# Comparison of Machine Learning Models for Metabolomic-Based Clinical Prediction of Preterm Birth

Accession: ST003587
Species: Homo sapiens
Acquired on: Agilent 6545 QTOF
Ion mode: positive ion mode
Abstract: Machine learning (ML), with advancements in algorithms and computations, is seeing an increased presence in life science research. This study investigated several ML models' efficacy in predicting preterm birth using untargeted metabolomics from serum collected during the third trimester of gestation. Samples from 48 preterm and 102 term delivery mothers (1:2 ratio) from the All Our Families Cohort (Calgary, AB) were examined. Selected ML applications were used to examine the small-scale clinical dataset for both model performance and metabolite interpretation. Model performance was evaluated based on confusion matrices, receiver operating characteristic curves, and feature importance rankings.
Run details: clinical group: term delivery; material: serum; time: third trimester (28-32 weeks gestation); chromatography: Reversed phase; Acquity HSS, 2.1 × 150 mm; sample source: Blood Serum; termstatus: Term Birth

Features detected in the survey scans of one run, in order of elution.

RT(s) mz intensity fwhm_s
179 220.118 3.9e2 2
179 78.997 1.9e3 164
179 116.070 1.4e3 5
179 273.094 8.4e2 5
179 395.177 3.6e2 3
180 125.107 1.2e3 4
180 176.068 4.6e2 3
180 108.081 4.4e2 5
180 206.139 4.1e2 3
180 180.063 4.8e2 13
180 120.980 3.1e2 12
180 231.084 1.0e3 3
180 192.026 4.4e2 3
181 68.993 1.6e3 266
181 211.094 1.4e3 7
181 226.105 9.8e2 6
181 305.120 7.2e2 6
181 437.311 7.1e2 4
182 245.099 1.2e3 5
182 56.964 3.7e2 26
182 214.917 3.4e2 3
182 289.125 5.1e2 5
182 121.521 4.6e2 3
182 943.988 3.2e2 21
183 249.160 6.3e2 6
183 232.154 1.6e3 4
183 173.079 4.9e2 4
183 70.513 3.1e2 5
183 90.008 9.9e2 126
183 287.109 3.9e2 5
184 192.063 3.6e2 5
184 167.067 1.0e3 4
184 238.107 5.8e2 3
184 114.965 3.1e2 3
185 176.073 1.3e3 5
185 156.037 9.7e2 3
185 90.976 9.1e2 3
185 225.035 8.3e2 3
185 138.513 3.2e2 2
185 189.075 3.1e2 3
185 151.040 1.6e3 3
185 319.162 1.4e3 15
185 257.099 1.1e3 6
185 265.024 8.1e2 3
185 451.104 7.9e2 2
185 339.028 6.0e2 2
185 293.146 5.0e2 2
185 82.021 5.0e2 126
185 107.966 4.9e2 7
185 288.030 4.3e2 2
185 467.021 4.3e2 2
185 337.172 3.9e2 2
185 111.968 3.4e2 20
185 212.090 3.2e2 2
185 110.012 3.1e2 2
185 185.079 9.9e2 4
185 119.018 9.7e2 4
185 203.054 4.1e2 2
185 131.028 3.4e2 2
186 279.131 5.4e2 6
186 225.074 3.2e2 3
186 376.232 5.0e2 3
186 144.102 5.1e2 5
186 235.080 4.7e2 6
187 239.088 5.1e2 4
187 109.041 3.1e2 3
187 259.115 5.4e2 5
187 244.189 3.4e2 3
188 129.554 5.1e2 4
188 110.059 3.4e2 3
188 263.080 5.8e2 3
189 224.089 9.4e2 8
190 107.541 1.5e3 4
190 56.964 3.7e2 4
190 133.051 3.4e2 4
190 132.102 3.3e2 11
190 87.028 7.9e2 4
190 91.006 3.1e2 15
190 70.513 3.7e2 20
191 332.205 5.1e2 3
191 107.966 3.0e2 3
191 195.110 1.4e3 3
191 213.073 1.8e3 4
191 227.138 1.5e3 4
191 173.079 3.9e2 3
192 287.109 4.9e2 6
192 176.128 4.3e2 3
192 242.100 4.2e2 4
193 146.118 1.0e3 4
193 100.112 6.7e2 8
193 185.128 6.6e2 3
193 380.253 3.9e2 3
193 239.031 3.7e2 2
194 259.114 3.3e2 5
194 111.968 4.0e2 4
194 208.095 1.4e3 10
194 88.952 3.1e2 4
195 214.143 4.5e2 3
195 214.917 3.2e2 4
195 215.089 1.5e3 3
195 237.084 7.4e2 3
195 119.960 6.1e2 53
195 143.070 5.0e2 4
195 261.122 1.7e3 4
195 268.116 1.5e3 11
196 165.112 5.8e2 3
196 183.099 4.0e2 3
196 472.682 3.7e2 2
196 257.099 1.6e3 4
196 140.107 1.2e3 3
196 303.140 1.1e3 7
196 323.157 9.9e2 9
196 491.656 6.3e2 4
196 944.355 3.3e2 2
196 404.215 1.8e3 3
196 395.178 4.5e2 5
196 175.034 4.3e2 3
196 276.143 3.3e2 2
197 220.146 8.7e2 4
197 164.068 4.0e2 6
197 185.115 1.1e3 3
197 244.128 3.1e2 2
197 189.075 7.0e2 5
197 283.165 5.9e2 10
197 335.157 3.8e2 4
198 250.105 9.0e2 4
198 302.128 3.8e2 3
199 209.078 1.5e3 4
199 191.092 6.4e2 3
199 582.298 5.6e2 4
199 120.980 3.9e2 8
199 259.115 3.1e2 3
199 63.003 4.4e2 19
200 213.110 3.2e2 6
200 195.113 5.7e2 3
200 211.094 1.6e3 15
200 225.073 1.2e3 5
200 199.058 9.3e2 5
200 243.120 4.6e2 7
201 195.074 9.0e2 3
201 192.099 3.3e2 3
201 183.063 1.6e3 4
201 277.116 5.5e2 7
201 167.067 3.3e2 3
201 171.063 9.0e2 3
201 542.293 7.6e2 3
201 89.530 5.9e2 3
201 351.151 4.7e2 6
201 121.539 3.7e2 3
202 127.075 1.8e3 4
202 247.048 9.0e2 3
202 167.997 5.3e2 3
202 145.086 4.1e2 4
202 98.536 4.0e2 2
202 275.085 1.1e3 3
202 367.149 9.9e2 6
202 201.044 4.2e2 3
202 521.334 4.1e2 2
202 139.072 3.6e2 3
202 171.099 8.2e2 3
202 334.173 4.4e2 2
203 163.034 6.2e2 3
203 943.988 3.3e2 7
203 184.097 9.1e2 3
203 194.118 4.2e2 2
203 425.188 3.9e2 2
203 170.082 3.8e2 2
203 316.162 3.0e2 1
203 215.089 8.3e2 3
203 202.107 7.0e2 3
203 260.148 4.7e2 4
203 196.094 3.8e2 9
204 111.968 3.8e2 8
204 120.080 7.4e2 3
204 89.940 3.7e2 26
204 321.141 9.3e2 3
204 225.122 5.5e2 3
204 299.159 4.9e2 3
204 139.051 4.0e2 3
204 156.102 3.9e2 3
205 187.089 9.9e2 3
205 239.148 7.7e2 3
205 287.109 4.5e2 12
205 267.170 3.2e2 2
205 89.060 5.0e2 2
205 56.964 3.7e2 12
206 219.053 1.0e3 3
206 73.065 6.5e2 3
206 107.541 6.5e2 4
206 87.028 5.5e2 3
206 144.102 5.3e2 5
206 104.517 5.1e2 2
206 132.101 4.0e2 2
206 111.044 8.6e2 2
206 173.018 7.7e2 3
206 130.527 6.3e2 4
207 257.099 1.9e3 5
207 346.172 3.8e2 4
207 265.024 3.5e2 2
207 167.001 3.4e2 3
